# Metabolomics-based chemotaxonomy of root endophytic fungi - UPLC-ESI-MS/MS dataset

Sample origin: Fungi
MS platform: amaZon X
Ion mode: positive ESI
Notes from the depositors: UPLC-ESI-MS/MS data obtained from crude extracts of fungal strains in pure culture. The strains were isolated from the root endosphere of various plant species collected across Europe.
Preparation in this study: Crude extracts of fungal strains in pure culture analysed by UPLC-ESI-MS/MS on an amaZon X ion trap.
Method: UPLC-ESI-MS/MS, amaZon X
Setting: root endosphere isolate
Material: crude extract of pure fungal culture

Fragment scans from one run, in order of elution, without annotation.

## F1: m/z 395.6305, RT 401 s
126.112 <10>
128.085 <7>
133.102 <9>
143.131 <11>
145.115 <10>
150.104 <12>
169.076 <7>
171.099 <11>
173.090 <18>
174.033 <7>
185.115 <12>
187.084 <7>
195.064 <6>
203.991 <6>
211.171 <9>
234.176 <9>
269.235 <11>
324.256 <14>
366.228 <15>
380.318 <22>
381.263 <100>
382.250 <14>

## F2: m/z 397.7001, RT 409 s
136.991 <30>
143.178 <13>
157.087 <25>
159.137 <42>
173.078 <24>
183.007 <21>
197.143 <26>
199.116 <33>
204.142 <13>
211.088 <33>
252.209 <16>
253.210 <28>
269.185 <14>
306.303 <21>
307.115 <12>
320.961 <20>
339.235 <17>
352.192 <23>
380.169 <25>
380.402 <22>
381.179 <47>
396.190 <100>

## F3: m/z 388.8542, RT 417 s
195.073 <100>
196.049 <13>
247.155 <4>
249.192 <4>
251.026 <4>
271.012 <5>
275.126 <7>
277.118 <4>
279.142 <5>
291.087 <5>
301.158 <4>
319.044 <6>
327.114 <4>
347.169 <4>
351.126 <7>
352.115 <4>
359.130 <4>
369.223 <32>
370.225 <10>
371.214 <19>
372.084 <4>
372.298 <3>

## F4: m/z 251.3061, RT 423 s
119.145 <3>
141.046 <100>
145.134 <2>
147.089 <7>
157.056 <8>
165.090 <3>
173.182 <5>
174.081 <2>
175.104 <22>
176.033 <4>
177.069 <47>
189.112 <11>
191.087 <12>
201.112 <3>
205.043 <2>
207.152 <3>
209.051 <3>
219.076 <22>
230.995 <3>
233.115 <2>

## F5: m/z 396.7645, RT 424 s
145.087 <20>
181.218 <19>
187.085 <21>
195.118 <19>
197.023 <20>
207.071 <44>
219.071 <24>
247.155 <21>
250.100 <49>
250.998 <33>
275.291 <21>
325.222 <27>
356.114 <21>
361.131 <23>
365.157 <18>
377.254 <100>
378.236 <50>
378.737 <19>
379.270 <66>
379.825 <18>
380.355 <19>
381.256 <61>

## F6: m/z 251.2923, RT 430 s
111.132 <5>
133.142 <7>
139.056 <8>
141.064 <100>
147.088 <15>
157.090 <16>
160.113 <3>
163.119 <5>
165.105 <4>
173.091 <4>
175.103 <37>
176.051 <6>
177.070 <43>
189.144 <13>
191.016 <6>
205.060 <7>
207.039 <3>
209.048 <10>
219.028 <29>
231.084 <4>
232.085 <5>
233.099 <16>

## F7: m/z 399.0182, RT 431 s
161.118 <29>
190.007 <19>
213.174 <36>
253.226 <23>
271.158 <20>
303.052 <20>
305.091 <18>
311.026 <15>
321.095 <26>
322.142 <16>
327.248 <21>
335.179 <15>
339.129 <21>
343.245 <24>
361.152 <77>
362.216 <27>
364.180 <18>
368.148 <21>
379.286 <86>
381.217 <100>
382.138 <29>
397.231 <16>

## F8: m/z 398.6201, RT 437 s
131.147 <10>
157.072 <11>
161.151 <19>
163.151 <12>
166.199 <14>
173.152 <10>
197.119 <17>
201.030 <11>
213.168 <10>
230.983 <10>
247.147 <10>
263.038 <11>
288.272 <12>
321.294 <11>
323.074 <12>
339.067 <23>
361.261 <16>
374.679 <11>
379.149 <52>
379.334 <12>
380.189 <16>
381.225 <100>

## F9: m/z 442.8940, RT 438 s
229.163 <4>
267.113 <4>
269.188 <16>
270.194 <3>
283.161 <3>
295.167 <4>
297.189 <6>
311.214 <4>
375.232 <5>
377.263 <8>
389.277 <5>
393.257 <4>
395.250 <7>
396.282 <3>
405.243 <8>
407.267 <25>
408.290 <8>
411.324 <4>
423.275 <25>
424.268 <7>
425.267 <100>
426.242 <29>

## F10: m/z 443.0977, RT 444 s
139.176 <6>
215.096 <4>
267.151 <3>
269.199 <6>
281.176 <4>
295.164 <4>
327.166 <4>
365.233 <3>
377.254 <3>
389.240 <4>
393.322 <4>
395.237 <5>
405.262 <12>
406.173 <3>
407.268 <29>
408.255 <8>
413.332 <4>
423.238 <42>
424.270 <11>
424.867 <4>
425.294 <100>
426.285 <24>

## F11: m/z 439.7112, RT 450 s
171.143 <9>
239.097 <9>
249.103 <10>
263.160 <19>
265.191 <18>
267.131 <7>
283.165 <13>
293.087 <8>
305.151 <8>
339.195 <9>
373.220 <13>
377.243 <8>
390.711 <11>
391.191 <100>
392.226 <27>
403.262 <26>
405.213 <11>
409.218 <34>
410.226 <9>
421.239 <65>
422.206 <16>
423.267 <43>

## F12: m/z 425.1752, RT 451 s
267.177 <17>
269.120 <45>
279.122 <8>
283.108 <12>
285.176 <29>
287.149 <11>
295.183 <8>
313.162 <10>
325.153 <8>
335.209 <9>
337.133 <10>
377.271 <15>
387.264 <12>
389.239 <14>
393.253 <34>
394.213 <12>
395.255 <63>
396.265 <11>
405.252 <36>
406.236 <13>
407.262 <100>
408.266 <24>

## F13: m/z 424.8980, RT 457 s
139.162 <15>
265.165 <19>
267.119 <12>
269.164 <43>
281.184 <15>
283.162 <19>
285.204 <27>
287.160 <43>
288.120 <11>
295.212 <19>
313.214 <11>
335.140 <10>
365.184 <16>
377.238 <13>
387.204 <14>
389.241 <14>
393.261 <20>
395.268 <30>
405.258 <100>
406.221 <24>
407.251 <71>
408.202 <13>

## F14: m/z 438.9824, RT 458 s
211.130 <8>
225.172 <9>
227.160 <7>
243.062 <9>
263.146 <14>
265.129 <10>
279.147 <10>
283.175 <8>
293.114 <9>
299.115 <8>
309.185 <7>
311.124 <9>
391.166 <25>
393.301 <7>
401.257 <13>
403.261 <39>
407.266 <9>
409.235 <12>
419.239 <46>
420.239 <16>
421.219 <100>
422.243 <16>

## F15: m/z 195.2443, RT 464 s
133.052 <15>
133.897 <11>
135.147 <40>
150.990 <31>
152.958 <12>
154.959 <51>
160.991 <16>
174.970 <100>
175.224 <9>
177.084 <23>

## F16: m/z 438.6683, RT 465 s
197.111 <4>
227.163 <4>
243.097 <6>
261.114 <6>
263.096 <12>
265.105 <7>
277.142 <5>
281.204 <5>
283.102 <5>
307.179 <4>
361.199 <4>
373.171 <6>
385.206 <12>
391.238 <37>
401.224 <6>
403.219 <36>
409.230 <11>
410.225 <4>
419.256 <26>
420.225 <6>
421.265 <100>
422.172 <7>

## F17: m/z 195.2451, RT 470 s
123.145 <28>
132.926 <16>
134.897 <65>
145.080 <13>
153.142 <7>
165.177 <16>
170.959 <26>
175.052 <100>

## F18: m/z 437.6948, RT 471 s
211.063 <3>
223.101 <6>
225.132 <11>
237.105 <3>
249.094 <3>
251.080 <13>
253.110 <3>
277.130 <9>
279.123 <10>
281.123 <4>
293.136 <4>
319.170 <4>
321.109 <3>
371.224 <5>
389.208 <100>
390.232 <30>
391.150 <4>
401.183 <4>
409.225 <3>
419.232 <19>
420.235 <3>
421.222 <5>

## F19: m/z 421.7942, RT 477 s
171.065 <13>
223.097 <14>
225.072 <11>
227.163 <11>
237.136 <14>
263.130 <20>
265.130 <63>
266.169 <15>
277.086 <10>
279.048 <11>
281.131 <24>
283.175 <11>
293.217 <24>
303.179 <12>
363.142 <11>
385.226 <12>
387.249 <13>
391.190 <17>
393.268 <12>
403.237 <100>
404.243 <23>
405.261 <66>

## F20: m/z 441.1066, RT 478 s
215.096 <5>
227.127 <13>
229.102 <8>
265.142 <11>
267.177 <6>
283.137 <6>
293.204 <7>
295.150 <7>
365.252 <12>
366.225 <5>
387.244 <6>
391.150 <5>
393.252 <27>
394.285 <9>
403.207 <16>
404.166 <5>
405.247 <39>
406.304 <13>
421.265 <69>
422.209 <20>
423.245 <100>
424.250 <27>

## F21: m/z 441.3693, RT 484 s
173.115 <3>
225.102 <3>
227.092 <7>
229.101 <12>
253.157 <4>
279.152 <5>
281.164 <3>
295.159 <4>
311.160 <4>
323.164 <4>
331.177 <3>
349.201 <18>
365.165 <3>
375.227 <5>
387.261 <4>
393.251 <63>
394.370 <8>
405.245 <29>
406.261 <11>
423.282 <100>
424.249 <33>
425.354 <4>

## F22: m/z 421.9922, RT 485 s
187.103 <14>
227.114 <14>
241.113 <19>
265.135 <12>
279.109 <13>
281.101 <18>
283.125 <32>
293.146 <12>
307.220 <12>
321.183 <13>
325.216 <15>
333.219 <18>
335.217 <13>
377.299 <13>
385.285 <12>
387.187 <12>
391.316 <17>
393.255 <11>
402.211 <13>
403.236 <100>
404.279 <26>
405.203 <48>

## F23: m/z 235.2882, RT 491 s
105.142 <4>
117.109 <4>
131.096 <11>
133.096 <5>
135.171 <4>
141.050 <3>
144.114 <5>
147.096 <27>
151.113 <5>
157.117 <19>
159.135 <88>
161.128 <7>
175.141 <37>
176.126 <37>
179.019 <6>
185.077 <19>
189.119 <65>
191.116 <100>
193.102 <9>
203.083 <60>
207.129 <23>
217.094 <22>

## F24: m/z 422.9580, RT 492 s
173.160 <5>
225.119 <16>
227.111 <6>
229.160 <13>
255.085 <8>
265.116 <7>
268.198 <6>
277.164 <6>
281.134 <14>
283.160 <48>
284.100 <8>
291.164 <7>
311.139 <6>
321.136 <6>
351.100 <6>
391.245 <100>
392.208 <29>
393.288 <8>
403.212 <21>
404.211 <11>
405.214 <20>
406.238 <6>

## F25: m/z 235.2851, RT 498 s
117.065 <3>
119.124 <6>
131.106 <14>
133.162 <6>
135.057 <4>
139.067 <4>
144.139 <6>
147.173 <22>
151.089 <9>
157.136 <20>
159.120 <95>
161.169 <8>
175.139 <42>
176.165 <43>
179.070 <16>
185.076 <22>
189.112 <77>
191.122 <100>
193.090 <11>
203.103 <74>
207.110 <34>
217.095 <34>

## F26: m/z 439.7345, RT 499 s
227.151 <5>
255.153 <6>
265.157 <11>
267.138 <10>
279.117 <9>
281.122 <23>
282.132 <6>
283.143 <9>
285.153 <7>
311.194 <5>
321.195 <5>
323.207 <6>
391.219 <18>
393.215 <13>
395.268 <8>
403.235 <18>
405.256 <22>
410.277 <6>
420.251 <9>
421.241 <100>
422.228 <38>
423.251 <41>

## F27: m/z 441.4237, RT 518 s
173.133 <8>
215.162 <8>
265.136 <10>
267.204 <9>
281.117 <10>
283.155 <11>
284.185 <11>
285.187 <12>
377.202 <8>
387.236 <23>
388.235 <8>
393.290 <11>
395.251 <11>
404.233 <9>
405.243 <47>
406.290 <18>
411.226 <12>
421.230 <28>
422.241 <40>
423.262 <100>
424.251 <22>
425.245 <10>

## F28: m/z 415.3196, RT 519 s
117.109 <4>
119.089 <100>
120.114 <14>
127.050 <9>
133.099 <20>
134.052 <2>
151.050 <8>
199.040 <3>
247.019 <7>
251.053 <2>
259.121 <3>
276.772 <5>
277.072 <3>
279.138 <8>
295.031 <32>
296.039 <7>
351.210 <3>
395.196 <2>
396.197 <3>
397.177 <15>
398.074 <3>
399.152 <3>

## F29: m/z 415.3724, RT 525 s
119.106 <100>
120.134 <6>
127.022 <6>
133.035 <12>
151.017 <4>
199.137 <2>
225.878 <3>
228.140 <6>
246.984 <7>
251.099 <3>
259.036 <4>
277.092 <10>
279.041 <8>
295.086 <17>
371.169 <7>
378.131 <4>
379.306 <2>
391.741 <3>
395.229 <5>
396.101 <6>
396.347 <3>
397.242 <17>

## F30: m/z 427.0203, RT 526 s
123.108 <2>
175.060 <3>
215.117 <3>
227.197 <2>
267.149 <2>
269.184 <29>
270.171 <5>
297.229 <4>
309.201 <2>
311.216 <3>
373.244 <2>
379.322 <8>
380.280 <2>
391.288 <16>
392.226 <3>
395.244 <2>
407.245 <8>
408.272 <5>
409.265 <100>
410.274 <31>

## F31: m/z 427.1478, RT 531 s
173.104 <4>
175.096 <3>
251.137 <3>
267.151 <4>
269.136 <21>
270.134 <4>
283.196 <4>
285.164 <4>
297.196 <5>
305.253 <3>
337.198 <3>
351.213 <6>
379.256 <13>
380.352 <3>
389.253 <7>
390.223 <5>
391.242 <10>
392.291 <4>
407.305 <45>
408.278 <10>
409.285 <100>
410.258 <21>

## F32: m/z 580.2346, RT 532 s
167.082 <3>
169.117 <2>
195.079 <5>
223.037 <12>
224.068 <4>
233.083 <3>
249.044 <3>
251.113 <100>
252.146 <14>
296.052 <2>
546.095 <6>
547.147 <3>

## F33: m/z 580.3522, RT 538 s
167.093 <6>
169.072 <3>
177.109 <6>
194.120 <3>
194.993 <6>
207.101 <6>
208.055 <3>
221.101 <5>
221.979 <4>
223.138 <15>
233.037 <5>
234.091 <3>
248.988 <3>
250.085 <3>
251.093 <100>
252.108 <10>
266.089 <6>
267.118 <6>
283.105 <3>
296.036 <5>
546.145 <20>
547.074 <3>

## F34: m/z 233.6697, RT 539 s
121.021 <14>
133.079 <26>
142.013 <17>
147.012 <11>
157.161 <15>
159.133 <49>
173.090 <31>
174.073 <32>
176.952 <10>
178.990 <12>
189.141 <16>
191.174 <10>
201.002 <23>
203.102 <100>
205.164 <41>
215.209 <74>
216.994 <15>

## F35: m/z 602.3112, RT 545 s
245.048 <7>
273.070 <100>
274.103 <18>
407.225 <5>
449.214 <5>
459.233 <9>
499.088 <5>
537.183 <4>
539.174 <14>
540.111 <6>
555.174 <4>
556.088 <6>
561.166 <6>
565.272 <7>
566.232 <7>
575.123 <4>
582.320 <13>
583.279 <31>
584.114 <19>
584.415 <7>
585.145 <11>
586.086 <6>

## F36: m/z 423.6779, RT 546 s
211.107 <11>
229.140 <9>
265.133 <8>
269.159 <7>
281.154 <16>
283.155 <10>
293.198 <8>
303.192 <8>
307.196 <8>
317.220 <14>
321.210 <16>
327.173 <10>
335.201 <17>
339.170 <8>
349.216 <10>
353.228 <9>
387.227 <35>
388.269 <10>
403.268 <10>
405.268 <100>
406.232 <22>
407.257 <39>

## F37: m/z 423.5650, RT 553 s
175.137 <7>
191.152 <5>
193.108 <6>
199.129 <5>
213.117 <5>
231.051 <12>
263.136 <11>
265.101 <17>
267.147 <11>
281.146 <8>
285.157 <17>
293.308 <5>
295.231 <5>
307.188 <6>
311.228 <7>
387.253 <23>
389.265 <8>
393.204 <9>
404.273 <7>
405.249 <100>
406.251 <28>
407.276 <37>

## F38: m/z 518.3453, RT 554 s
175.022 <4>
177.061 <3>
184.091 <21>
221.053 <4>
235.116 <3>
411.210 <3>
453.373 <3>
455.202 <3>
459.053 <3>
473.274 <4>
476.368 <4>
477.139 <4>
481.257 <3>
482.183 <5>
483.327 <5>
484.209 <3>
499.180 <4>
500.264 <100>
501.253 <31>
502.327 <6>
508.822 <8>
509.654 <3>

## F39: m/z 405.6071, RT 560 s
171.096 <5>
197.061 <38>
198.099 <5>
209.114 <7>
211.085 <18>
223.055 <14>
225.114 <15>
235.111 <5>
237.122 <6>
263.124 <9>
265.120 <31>
266.102 <5>
277.100 <5>
291.147 <5>
293.109 <6>
305.169 <10>
317.151 <7>
345.157 <11>
347.193 <12>
387.220 <100>
388.249 <23>
389.213 <5>

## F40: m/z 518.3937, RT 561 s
184.038 <39>
223.129 <10>
267.157 <8>
391.199 <13>
405.160 <8>
437.272 <8>
444.137 <8>
457.327 <11>
471.030 <10>
472.227 <9>
473.105 <10>
473.370 <8>
474.184 <10>
481.190 <23>
482.221 <15>
483.200 <18>
499.278 <50>
500.299 <100>
501.211 <49>
501.339 <9>
502.301 <27>
503.162 <13>

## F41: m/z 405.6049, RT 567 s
159.081 <9>
171.152 <8>
197.084 <19>
211.120 <8>
223.142 <8>
225.070 <15>
227.172 <14>
263.165 <22>
265.147 <16>
267.092 <8>
279.117 <20>
281.141 <11>
293.189 <9>
303.130 <9>
305.109 <10>
307.184 <10>
317.229 <21>
319.221 <9>
321.181 <14>
335.140 <23>
387.232 <100>
388.233 <17>

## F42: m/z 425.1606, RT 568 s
169.102 <6>
211.113 <6>
225.134 <8>
227.170 <8>
229.142 <11>
239.132 <21>
241.159 <6>
263.124 <6>
265.198 <14>
282.243 <8>
283.183 <14>
284.174 <6>
285.179 <5>
297.221 <5>
311.172 <5>
387.207 <18>
389.247 <11>
395.321 <5>
405.267 <100>
406.203 <34>
407.259 <57>
408.266 <15>

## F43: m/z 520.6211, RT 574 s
184.045 <100>
185.084 <4>
502.298 <92>
503.285 <16>
504.327 <5>

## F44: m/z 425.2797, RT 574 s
171.147 <6>
211.084 <25>
223.146 <6>
225.102 <6>
235.175 <6>
251.142 <8>
265.170 <8>
267.158 <59>
268.121 <15>
269.155 <12>
293.133 <24>
295.158 <9>
305.186 <6>
307.204 <7>
319.267 <12>
377.242 <6>
389.283 <51>
390.230 <9>
405.238 <11>
407.246 <100>
408.295 <22>
409.238 <6>

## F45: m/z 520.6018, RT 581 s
184.077 <62>
185.082 <3>
236.086 <4>
461.154 <5>
501.145 <3>
502.309 <100>
503.290 <30>
504.281 <7>

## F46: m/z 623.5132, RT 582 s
323.056 <30>
324.968 <21>
351.166 <20>
369.081 <50>
405.175 <20>
423.186 <100>
477.159 <71>
495.205 <46>
551.173 <74>
552.196 <31>
560.246 <23>
561.894 <19>
562.988 <21>
569.233 <70>
576.168 <53>
577.185 <41>
578.157 <39>
604.212 <38>
605.180 <25>
605.977 <27>
606.433 <31>
607.221 <48>

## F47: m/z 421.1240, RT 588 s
209.066 <14>
211.022 <10>
213.104 <12>
223.080 <18>
225.048 <16>
227.081 <12>
241.121 <13>
251.142 <16>
253.115 <14>
263.160 <30>
265.153 <28>
277.077 <12>
279.123 <41>
281.084 <14>
305.125 <11>
307.144 <11>
335.170 <11>
385.193 <13>
401.137 <21>
402.251 <16>
403.226 <100>
404.244 <16>

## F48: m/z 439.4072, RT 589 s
227.041 <16>
229.199 <11>
277.175 <49>
281.107 <11>
282.145 <11>
283.119 <30>
293.124 <12>
294.133 <10>
313.248 <10>
321.156 <17>
327.208 <11>
339.140 <14>
365.251 <10>
383.146 <21>
393.288 <15>
395.290 <10>
397.244 <28>
411.317 <14>
420.244 <27>
421.248 <89>
422.276 <33>
423.254 <100>

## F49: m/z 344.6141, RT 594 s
120.124 <100>
163.082 <15>
268.300 <3>
282.305 <6>
298.237 <2>
300.282 <59>
301.341 <11>
326.054 <2>
327.194 <3>

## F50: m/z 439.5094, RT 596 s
239.074 <14>
241.048 <14>
271.138 <17>
277.166 <23>
281.136 <13>
295.097 <15>
296.307 <12>
310.305 <52>
315.102 <10>
321.229 <11>
327.136 <20>
375.204 <13>
379.205 <18>
383.233 <17>
393.212 <19>
395.124 <15>
397.267 <83>
411.252 <10>
420.212 <28>
421.307 <100>
422.405 <86>
423.292 <88>

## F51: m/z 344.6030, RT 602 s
105.066 <9>
120.157 <41>
121.010 <2>
140.147 <3>
161.015 <4>
163.057 <100>
185.084 <3>
186.998 <4>
223.069 <3>
240.262 <8>
244.995 <4>
272.225 <3>
273.085 <3>
283.084 <3>
289.084 <4>
300.343 <39>
301.351 <3>
324.184 <2>
325.232 <11>
326.280 <8>
327.100 <9>
340.962 <3>

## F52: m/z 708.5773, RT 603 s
233.204 <3>
235.156 <4>
265.087 <3>
277.211 <17>
279.111 <3>
303.188 <4>
305.127 <3>
321.231 <13>
343.193 <4>
353.190 <4>
365.093 <22>
366.104 <3>
450.246 <9>
579.236 <11>
580.232 <3>
603.295 <5>
647.347 <5>
648.352 <3>
690.371 <3>
691.351 <100>
692.225 <17>
692.419 <7>

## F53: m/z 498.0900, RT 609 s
184.074 <18>
236.116 <8>
478.327 <77>
479.302 <20>
480.357 <100>
481.331 <35>

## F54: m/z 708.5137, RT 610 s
277.151 <8>
278.197 <11>
307.076 <8>
587.361 <13>
591.187 <7>
627.347 <8>
628.353 <6>
629.284 <7>
647.342 <6>
660.483 <7>
660.960 <7>
661.358 <7>
671.254 <8>
672.314 <9>
673.318 <8>
678.347 <6>
688.324 <14>
689.270 <11>
690.223 <12>
690.564 <7>
691.377 <100>
692.320 <28>

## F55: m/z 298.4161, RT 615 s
135.084 <17>
153.038 <34>
154.116 <24>
161.147 <21>
162.991 <19>
180.007 <85>
181.062 <42>
201.038 <38>
211.206 <19>
223.084 <20>
228.241 <16>
238.865 <21>
242.053 <17>
251.114 <13>
252.866 <20>
253.103 <16>
274.834 <18>
277.172 <31>
278.201 <100>
279.187 <59>
280.081 <41>
281.065 <28>

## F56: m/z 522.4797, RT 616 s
184.047 <100>
185.076 <7>
261.145 <6>
295.147 <3>
352.056 <3>
393.293 <5>
394.178 <3>
418.211 <3>
427.991 <4>
434.304 <5>
435.249 <3>
441.224 <3>
462.167 <2>
476.369 <3>
487.138 <2>
496.224 <4>
502.556 <4>
503.317 <5>
504.337 <97>
505.398 <27>
506.130 <3>
506.372 <3>

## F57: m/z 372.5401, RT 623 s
116.145 <68>
117.129 <8>
270.211 <2>
282.264 <40>
283.307 <5>
300.293 <100>
301.261 <24>
302.171 <2>
335.211 <3>
336.275 <5>
337.162 <2>
353.286 <3>
354.393 <27>
355.262 <12>
355.934 <3>

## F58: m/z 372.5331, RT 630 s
116.158 <18>
282.315 <11>
283.267 <100>
284.246 <19>
299.134 <4>
300.338 <29>
301.201 <4>
310.290 <9>
311.333 <2>
317.252 <3>
327.194 <2>
335.244 <18>
336.282 <5>
353.234 <34>
354.383 <22>
355.113 <7>
355.301 <4>

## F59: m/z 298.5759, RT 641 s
133.084 <14>
162.147 <23>
186.084 <20>
187.011 <3>
223.147 <11>
226.054 <40>
241.178 <14>
243.085 <11>
253.240 <5>
263.195 <25>
268.315 <15>
271.208 <19>
278.237 <3>
278.773 <13>
279.157 <100>
280.084 <93>

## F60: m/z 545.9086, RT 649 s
241.137 <2>
279.198 <5>
291.223 <6>
315.137 <2>
321.208 <4>
335.199 <5>
403.140 <8>
404.223 <2>
442.245 <14>
443.202 <4>
444.211 <2>
508.277 <7>
509.273 <6>
510.222 <2>
511.232 <2>
514.260 <5>
526.258 <100>
527.276 <42>
528.254 <9>
528.815 <2>
529.273 <78>
530.198 <23>
